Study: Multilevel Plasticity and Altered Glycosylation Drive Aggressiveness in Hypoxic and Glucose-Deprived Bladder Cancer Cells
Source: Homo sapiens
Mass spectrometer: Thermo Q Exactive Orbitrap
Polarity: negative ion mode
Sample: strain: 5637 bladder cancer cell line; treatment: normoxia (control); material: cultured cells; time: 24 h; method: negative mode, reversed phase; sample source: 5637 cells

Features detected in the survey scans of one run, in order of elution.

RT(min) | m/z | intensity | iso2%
11.19 | 191.9887 | 2.0e5 | -
11.19 | 134.8855 | 1.9e5 | -
11.19 | 174.0418 | 8.6e4 | -
11.19 | 465.2459 | 8.6e4 | -
11.19 | 136.8831 | 6.3e4 | -
11.19 | 115.9131 | 4.3e4 | -
11.19 | 112.0143 | 4.1e4 | -
11.21 | 112.9783 | 1.7e5 | -
11.21 | 112.9887 | 1.4e5 | -
11.21 | 134.8521 | 7.2e4 | -
11.21 | 212.9793 | 5.6e4 | -
11.21 | 118.8988 | 5.1e4 | -
11.21 | 115.0755 | 4.7e4 | -
11.23 | 134.9035 | 1.6e5 | -
11.23 | 125.8991 | 1.4e5 | -
11.23 | 128.9960 | 8.2e4 | -
11.23 | 762.5421 | 7.2e4 | -
11.23 | 112.9526 | 6.7e4 | -
11.23 | 742.5416 | 4.7e4 | -
11.23 | 378.9854 | 4.3e4 | -
11.23 | 221.8007 | 4.2e4 | -
11.25 | 146.9561 | 8.5e4 | -
11.28 | 357.2811 | 8.4e4 | -
11.28 | 819.5532 | 7.9e4 | -
11.28 | 147.9622 | 7.2e4 | -
11.28 | 180.9810 | 5.7e4 | -
11.28 | 173.8955 | 4.5e4 | -
11.28 | 845.5681 | 4.0e4 | -
11.30 | 393.2790 | 6.0e5 | 33
11.30 | 403.3076 | 3.9e5 | -
11.30 | 84.9501 | 3.2e5 | -
11.30 | 792.5262 | 9.7e4 | -
11.30 | 136.9906 | 9.5e4 | -
11.30 | 113.0166 | 8.0e4 | -
11.32 | 112.9879 | 1.3e5 | -
11.32 | 146.0038 | 1.3e5 | -
11.32 | 101.9226 | 5.4e4 | -
11.34 | 167.9313 | 6.1e5 | -
11.34 | 129.9905 | 2.1e5 | -
11.34 | 122.9749 | 1.6e5 | -
